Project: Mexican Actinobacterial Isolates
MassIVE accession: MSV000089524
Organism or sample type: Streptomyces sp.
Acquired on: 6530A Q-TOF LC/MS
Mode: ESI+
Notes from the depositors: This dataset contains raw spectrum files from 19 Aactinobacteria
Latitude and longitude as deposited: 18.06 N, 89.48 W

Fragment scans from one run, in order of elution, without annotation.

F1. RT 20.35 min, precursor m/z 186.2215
57.067, 1.000
144.894, 0.310
71.085, 0.261
150.060, 0.222
112.075, 0.184
85.104, 0.100

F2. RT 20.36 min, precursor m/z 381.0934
246.019, 1.000
318.077, 0.179
287.092, 0.156
243.078, 0.121
55.051, 0.115
259.151, 0.105
364.690, 0.069

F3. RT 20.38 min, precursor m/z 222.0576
204.013, 1.000
204.044, 0.978
176.021, 0.846
85.010, 0.663
72.048, 0.480
147.115, 0.318
86.012, 0.278
119.035, 0.195
138.051, 0.139
187.044, 0.109
57.072, 0.109
81.074, 0.108
205.165, 0.080

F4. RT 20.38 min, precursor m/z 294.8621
143.090, 1.000
81.070, 0.849
202.103, 0.508
145.048, 0.461
102.097, 0.305
131.074, 0.180
147.060, 0.143
169.098, 0.131
143.135, 0.126
92.056, 0.089
119.076, 0.083
136.120, 0.054
114.882, 0.048
248.937, 0.047

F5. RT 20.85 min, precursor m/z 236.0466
218.025, 1.000
190.033, 0.275
77.039, 0.159
98.992, 0.128
219.048, 0.092
141.003, 0.073
125.090, 0.053

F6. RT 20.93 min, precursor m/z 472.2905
216.122, 1.000
258.164, 0.737
201.110, 0.647
101.024, 0.443
67.053, 0.288
122.096, 0.246
95.083, 0.200
189.057, 0.193
84.082, 0.165
93.066, 0.161
123.110, 0.151
425.958, 0.146
159.066, 0.103
102.085, 0.050

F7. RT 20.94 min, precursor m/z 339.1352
160.042, 1.000
186.058, 0.302
190.032, 0.189
114.036, 0.088
142.068, 0.085
180.050, 0.084
158.063, 0.046
104.053, 0.045
134.007, 0.044
120.043, 0.031

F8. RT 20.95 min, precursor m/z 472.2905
258.168, 1.000
101.023, 0.645
216.121, 0.598
84.079, 0.468
201.111, 0.399
123.112, 0.259
242.132, 0.180
198.060, 0.172
284.193, 0.138
57.066, 0.127
111.044, 0.097
158.083, 0.091
159.061, 0.077
157.080, 0.073

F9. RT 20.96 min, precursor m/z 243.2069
81.070, 1.000
121.103, 0.675
95.088, 0.556
93.066, 0.458
83.083, 0.383
111.083, 0.307
97.064, 0.289
140.048, 0.271
57.031, 0.233
180.166, 0.215
82.063, 0.149
67.051, 0.132
152.008, 0.103
107.088, 0.098

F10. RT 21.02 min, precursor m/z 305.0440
114.036, 1.000
305.047, 0.992
85.060, 0.237
246.047, 0.213
172.027, 0.198
259.047, 0.166
277.043, 0.159
73.010, 0.142
271.057, 0.107
244.065, 0.080
160.042, 0.077
277.085, 0.050
272.018, 0.042

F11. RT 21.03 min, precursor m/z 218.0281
190.025, 1.000
77.041, 0.569
141.001, 0.521
70.993, 0.289
218.029, 0.279
125.006, 0.183
83.083, 0.108
141.053, 0.049
192.122, 0.045

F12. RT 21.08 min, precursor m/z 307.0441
114.037, 1.000
203.026, 0.198
261.019, 0.150
194.026, 0.120
58.995, 0.080
219.996, 0.060
86.990, 0.039
